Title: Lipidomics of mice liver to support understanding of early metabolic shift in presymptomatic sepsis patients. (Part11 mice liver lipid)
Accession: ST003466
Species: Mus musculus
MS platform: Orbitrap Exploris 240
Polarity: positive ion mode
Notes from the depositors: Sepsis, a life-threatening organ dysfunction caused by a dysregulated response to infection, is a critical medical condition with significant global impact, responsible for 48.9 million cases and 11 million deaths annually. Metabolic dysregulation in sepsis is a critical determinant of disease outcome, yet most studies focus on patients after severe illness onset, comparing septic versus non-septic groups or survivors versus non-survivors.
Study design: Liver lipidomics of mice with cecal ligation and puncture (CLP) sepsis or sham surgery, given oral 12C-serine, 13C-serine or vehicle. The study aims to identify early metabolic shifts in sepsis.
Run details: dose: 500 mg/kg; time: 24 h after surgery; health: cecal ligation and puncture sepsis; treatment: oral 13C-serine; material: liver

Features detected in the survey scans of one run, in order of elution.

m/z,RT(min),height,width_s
305.091,13.94,1.0e6,4
1288.270,13.94,7.7e5,12
415.037,13.94,6.7e5,3
1185.308,13.95,3.1e6,4
359.028,13.95,3.0e6,6
1162.284,13.95,1.7e6,5
823.666,13.95,9.8e5,6
1282.309,13.95,8.6e5,9
1155.182,13.95,7.2e5,7
1382.289,13.96,3.5e6,8
269.227,13.96,2.0e6,4
1387.289,13.96,1.4e6,7
1372.360,13.96,1.1e6,10
1355.255,13.96,1.1e6,5
445.120,13.96,5.7e5,3
818.225,13.97,3.9e6,3
1082.378,13.97,3.0e6,3
1041.192,13.97,1.9e6,3
964.251,13.97,1.6e6,3
1279.225,13.97,1.6e6,2
936.306,13.97,1.6e6,3
937.307,13.97,1.6e6,2
685.436,13.97,1.4e6,24
1041.452,13.97,1.2e6,3
1067.353,13.97,1.2e6,2
1140.206,13.97,1.1e6,6
1278.220,13.97,1.1e6,3
1284.272,13.97,1.1e6,9
1081.362,13.97,1.0e6,3
564.644,13.97,9.8e5,2
1113.340,13.98,3.2e6,3
1112.339,13.98,2.7e6,3
1446.258,13.98,1.6e6,10
982.294,13.98,1.2e6,4
998.289,13.98,1.1e6,5
1242.172,13.98,1.1e6,3
1252.227,13.98,6.1e5,4
695.559,13.98,3.5e5,5
1322.323,13.99,1.6e6,6
723.531,13.99,1.0e6,17
669.543,13.99,7.9e5,3
701.409,13.99,6.5e5,13
1281.313,13.99,5.3e5,4
690.603,13.99,4.9e5,5
537.535,13.99,3.8e5,5
1414.221,13.99,3.6e5,12
304.300,13.99,3.5e5,11
1195.227,13.99,3.3e5,5
1309.298,14.00,6.3e5,4
224.128,14.00,5.2e5,12
1289.187,14.00,3.2e5,3
610.625,14.00,3.2e5,10
760.463,14.00,3.0e5,5
966.316,14.01,7.5e5,4
1251.223,14.01,5.2e5,3
631.527,14.01,5.0e5,4
1160.366,14.01,4.2e5,3
1280.312,14.01,4.0e5,4
570.459,14.01,3.3e5,10
1158.364,14.01,3.2e5,3
1346.238,14.01,3.1e5,9
228.105,14.01,2.9e5,12
1218.256,14.02,3.3e6,5
1096.217,14.02,1.8e6,4
1079.239,14.02,1.5e6,4
1199.137,14.02,1.3e6,5
1197.140,14.02,1.0e6,5
1202.226,14.02,9.3e5,5
1039.251,14.02,5.8e5,5
1136.345,14.02,5.6e5,4
1140.735,14.02,4.4e5,3
1177.384,14.02,4.2e5,3
1374.361,14.02,3.8e5,7
951.199,14.02,3.7e5,3
569.433,14.02,3.7e5,11
626.571,14.02,3.6e5,3
1133.349,14.03,3.5e6,5
1208.298,14.03,2.5e6,4
1081.238,14.03,2.1e6,4
1080.236,14.03,1.8e6,5
1207.302,14.03,1.8e6,3
1095.217,14.03,1.5e6,4
1118.331,14.03,1.3e6,11
1160.184,14.03,8.1e5,5
1083.239,14.03,7.6e5,5
1159.183,14.03,6.5e5,6
949.198,14.03,4.3e5,3
1213.278,14.03,3.0e5,3
1102.318,14.04,2.1e6,5
593.598,14.04,8.8e5,5
666.687,14.04,7.4e5,5
1185.162,14.04,3.8e5,8
751.560,14.04,3.3e5,6
967.226,14.06,1.7e6,3
652.588,14.06,7.6e5,5
673.518,14.06,2.9e5,3
966.226,14.07,1.4e6,4
657.543,14.07,7.0e5,5
1481.241,14.07,3.2e5,11
269.226,14.08,2.0e6,5
548.459,14.08,4.1e5,5
716.619,14.09,2.9e5,6
634.613,14.10,2.7e6,5
656.595,14.10,2.6e6,5
616.603,14.10,8.0e5,3
707.703,14.10,8.0e5,5
1250.227,14.10,7.6e5,6
1298.350,14.10,3.9e5,5
1124.195,14.10,3.0e5,7
1144.273,14.11,4.0e6,4
1158.288,14.11,2.3e6,4
1141.210,14.11,1.0e6,5
1138.172,14.11,1.0e6,5
1137.172,14.11,8.4e5,7
1143.266,14.11,8.2e5,3
1140.212,14.11,7.5e5,5
1142.263,14.11,5.5e5,3
1155.182,14.11,5.3e5,5
1101.216,14.11,4.9e5,5
672.570,14.11,4.1e5,3
371.240,14.11,3.8e5,10
1307.290,14.11,3.2e5,5
1118.081,14.11,3.1e5,3
1157.269,14.11,2.8e5,3
1206.300,14.12,3.6e6,3
1191.314,14.12,2.2e6,4
1190.310,14.12,1.7e6,4
1263.357,14.12,1.2e6,3
608.598,14.12,1.1e6,5
630.580,14.12,1.1e6,4
1251.226,14.12,9.8e5,5
1262.354,14.12,8.8e5,5
1024.340,14.12,8.3e5,3
1052.373,14.12,7.3e5,3
1357.249,14.12,6.8e5,6
1212.274,14.12,5.5e5,7
590.587,14.12,5.1e5,3
1142.196,14.12,4.8e5,5
1038.353,14.12,4.6e5,3
681.687,14.12,3.8e5,3
1249.339,14.12,3.6e5,3
1350.157,14.12,3.6e5,5
984.251,14.12,3.4e5,4
1334.215,14.12,3.4e5,7
610.184,14.12,3.3e5,12
1348.156,14.12,3.2e5,5
1421.272,14.12,3.0e5,9
1309.298,14.13,4.6e5,5
1372.270,14.13,4.0e5,7
526.431,14.13,3.9e5,12
468.389,14.13,3.2e5,11
1479.242,14.14,8.0e5,9
1202.225,14.14,7.6e5,3
1183.418,14.14,6.0e5,3
1476.243,14.14,5.5e5,10
798.681,14.14,4.7e5,3
820.664,14.14,4.6e5,3
1295.287,14.14,4.5e5,5
680.583,14.14,3.4e5,3
1311.302,14.14,3.3e5,5
1225.302,14.15,3.3e6,5
1224.303,14.15,2.4e6,7
1207.229,14.15,1.6e6,3
770.258,14.15,7.2e5,3
771.259,14.15,6.7e5,3
982.299,14.15,6.1e5,3
1182.416,14.15,4.4e5,3
1416.285,14.15,4.0e5,7
1273.257,14.15,3.8e5,7
758.222,14.15,3.6e5,9
1252.330,14.15,3.6e5,4
1349.156,14.15,3.4e5,5
888.303,14.16,1.4e6,3
889.304,14.16,1.3e6,3
1267.345,14.16,4.8e5,6
702.413,14.16,3.5e5,11
995.258,14.18,7.2e5,3
1383.290,14.19,4.0e6,26
1284.361,14.19,1.1e6,6
225.043,14.19,5.0e5,4
1296.623,14.20,1.8e6,4
359.029,14.20,1.5e6,4
758.258,14.20,1.5e6,4
324.346,14.20,7.7e5,3
698.256,14.20,7.4e5,5
482.405,14.20,5.5e5,6
1191.257,14.20,4.3e5,11
1295.204,14.21,4.1e6,4
1294.162,14.21,3.7e6,4
1294.566,14.21,3.4e6,4
203.086,14.21,3.1e6,4
1315.293,14.21,2.8e6,4
1321.379,14.21,2.7e6,4
1335.391,14.21,2.6e6,4
1280.362,14.21,2.3e6,6
1259.326,14.21,1.8e6,4
1295.104,14.21,1.8e6,4
355.070,14.21,1.7e6,3
299.062,14.21,1.6e6,4
268.978,14.21,1.4e6,4
285.010,14.21,1.2e6,4
323.847,14.21,9.6e5,3
371.101,14.21,8.8e5,3
1279.339,14.21,8.7e5,3
323.597,14.21,8.0e5,4
1445.380,14.21,7.9e5,10
1309.381,14.21,7.9e5,4
324.097,14.21,7.4e5,4
1347.373,14.21,7.2e5,3
1366.443,14.21,7.0e5,3
684.203,14.21,6.0e5,12
227.450,14.21,5.8e5,4
324.596,14.21,5.7e5,3
484.384,14.21,4.5e5,6
283.175,14.21,3.8e5,8
837.681,14.22,1.8e6,5
1310.380,14.22,1.1e6,3
1320.381,14.22,1.0e6,5
324.085,14.22,7.2e5,4
1151.309,14.22,6.1e5,9
445.120,14.22,5.1e5,5
1283.366,14.23,1.5e6,8
1356.320,14.23,1.2e6,4
1162.345,14.24,1.6e6,3
1358.316,14.24,1.2e6,14
624.236,14.24,4.7e5,26
1147.330,14.24,4.1e5,3
1391.186,14.24,3.7e5,7
1253.335,14.24,3.0e5,5
1160.346,14.25,1.1e6,3
687.514,14.25,1.0e6,3
778.589,14.25,8.8e5,11
597.545,14.25,7.5e5,3
688.519,14.25,7.3e5,3
313.274,14.25,5.3e5,3
1286.276,14.25,4.6e5,7
341.305,14.25,4.4e5,4
1412.380,14.25,3.5e5,8
656.620,14.26,1.4e6,3
642.602,14.26,1.3e6,3
677.485,14.26,4.5e5,4
1308.304,14.26,4.3e5,5
749.485,14.26,3.9e5,3
704.507,14.26,3.8e5,3
647.458,14.27,1.5e6,5
1084.305,14.27,8.4e5,4
1242.082,14.27,5.7e5,3
1447.381,14.27,5.6e5,5
1333.222,14.27,5.4e5,14
1098.322,14.27,4.2e5,5
1112.340,14.28,1.6e6,3
1310.301,14.28,6.3e5,5
1123.241,14.28,5.6e5,7
1233.383,14.28,3.9e5,4
496.420,14.28,3.1e5,18
950.802,14.28,2.9e5,7
645.543,14.30,3.1e6,4
640.587,14.30,2.7e6,5
1156.394,14.30,2.2e6,3
1155.383,14.30,1.1e6,3
661.517,14.30,9.5e5,5
1038.268,14.30,8.5e5,3
1146.262,14.30,7.0e5,8
1099.327,14.30,6.5e5,5
1141.367,14.30,6.5e5,4
721.596,14.30,5.9e5,6
722.598,14.30,4.5e5,4
1285.278,14.30,4.4e5,5
708.650,14.30,4.3e5,4
278.843,14.30,3.1e5,3
1178.302,14.30,3.1e5,6
1288.271,14.30,3.0e5,6
1342.338,14.30,3.0e5,5
666.603,14.31,4.1e6,4
671.559,14.31,4.0e6,4
1142.384,14.31,3.7e6,4
687.533,14.31,1.5e6,3
1115.515,14.31,1.3e6,4
1115.483,14.31,1.2e6,3
1039.269,14.31,9.5e5,3
359.028,14.31,9.3e5,3
299.062,14.31,8.8e5,4
355.070,14.31,8.3e5,3
1037.269,14.31,7.8e5,3
1117.477,14.31,5.2e5,3
570.458,14.31,3.4e5,178
727.567,14.32,8.3e5,4
694.635,14.32,4.5e5,3
749.548,14.33,2.8e6,3
1188.362,14.33,2.2e6,4
1186.358,14.33,1.6e6,4
772.623,14.33,1.3e6,3
765.522,14.33,1.1e6,4
1010.323,14.33,8.8e5,3
786.639,14.33,6.8e5,3
800.655,14.33,6.7e5,5
1160.285,14.33,4.0e5,9
1338.382,14.33,4.0e5,5
1280.305,14.34,1.2e6,4
870.694,14.36,3.9e5,5
686.585,14.37,3.6e6,4
707.703,14.37,2.2e6,4
1318.231,14.37,1.9e6,3
772.274,14.37,1.1e6,4
1479.243,14.37,1.0e6,26
693.689,14.37,6.6e5,3
738.598,14.37,4.9e5,4
1370.272,14.37,4.7e5,11
732.581,14.37,3.3e5,3
749.750,14.37,3.1e5,3
706.682,14.37,2.9e5,3
735.734,14.37,2.9e5,3
1292.216,14.38,8.0e5,3
695.703,14.39,2.9e6,4
892.244,14.39,1.9e6,4
1476.241,14.39,7.9e5,21
692.619,14.39,6.4e5,5
681.688,14.39,5.9e5,4
1233.274,14.39,5.0e5,3
1177.210,14.39,4.7e5,4
1355.254,14.39,4.7e5,15
1309.401,14.39,3.8e5,7
1232.273,14.39,3.6e5,4
604.603,14.40,3.2e6,5
660.569,14.40,1.1e6,5
812.697,14.40,6.2e5,5
834.680,14.40,5.7e5,4
697.574,14.40,4.9e5,5
656.583,14.40,3.4e5,16
829.716,14.40,3.4e5,9
990.408,14.40,3.0e5,3
1206.293,14.42,4.0e6,9
1480.242,14.42,8.3e5,20
1356.333,14.42,6.1e5,4
1258.433,14.42,4.1e5,3
906.259,14.43,3.0e6,4
1262.355,14.43,1.4e6,5
1306.399,14.43,4.4e5,7
1294.285,14.43,4.1e5,18
1236.326,14.43,3.5e5,5
220.935,14.43,3.2e5,98
1416.412,14.44,8.8e5,4
285.010,14.44,7.8e5,4
1472.339,14.44,5.8e5,20
438.379,14.44,4.5e5,35
1296.285,14.44,4.3e5,22
258.098,14.44,3.9e5,7
432.280,14.44,3.1e5,9
1389.309,14.45,2.9e6,4
1369.213,14.45,2.4e6,3
1368.165,14.45,2.4e6,3
1372.160,14.45,2.2e6,4
1369.559,14.45,1.7e6,4
1372.600,14.45,1.6e6,4
1395.397,14.45,1.4e6,4
1370.665,14.45,1.3e6,3
1370.100,14.45,1.1e6,4
359.029,14.45,1.1e6,4
1353.359,14.45,1.0e6,3
299.062,14.45,9.6e5,4
268.978,14.45,8.5e5,3
355.070,14.45,7.6e5,5
1394.401,14.45,6.7e5,3
1126.393,14.45,6.5e5,3
928.761,14.45,6.5e5,5
1372.099,14.45,6.0e5,3
445.121,14.45,5.2e5,3
342.470,14.45,4.5e5,3
1438.456,14.45,4.5e5,3
1382.395,14.45,4.3e5,4
342.103,14.45,4.2e5,3
565.567,14.45,4.2e5,17
342.353,14.45,4.1e5,3
1100.361,14.45,4.1e5,3
1101.214,14.45,4.0e5,9
1084.305,14.45,3.9e5,5
342.603,14.45,3.8e5,4
342.720,14.45,3.8e5,3
1100.217,14.45,3.6e5,7
1419.381,14.45,3.3e5,4
342.089,14.45,3.3e5,3
342.340,14.45,3.2e5,3
342.852,14.45,3.1e5,3
343.101,14.45,3.1e5,3
342.838,14.45,3.1e5,3
424.363,14.45,3.0e5,16
758.222,14.45,2.8e5,16
1386.289,14.46,2.0e6,26
1368.605,14.46,1.9e6,3
1409.410,14.46,1.5e6,5
1333.345,14.46,1.3e6,3
203.086,14.46,1.0e6,4
1388.288,14.46,5.9e5,10
933.714,14.46,4.8e5,6
1113.345,14.46,3.8e5,3
759.898,14.46,3.6e5,7
342.589,14.46,3.4e5,4
242.121,14.46,3.3e5,20
1478.241,14.47,1.5e6,22
1475.339,14.47,6.7e5,33
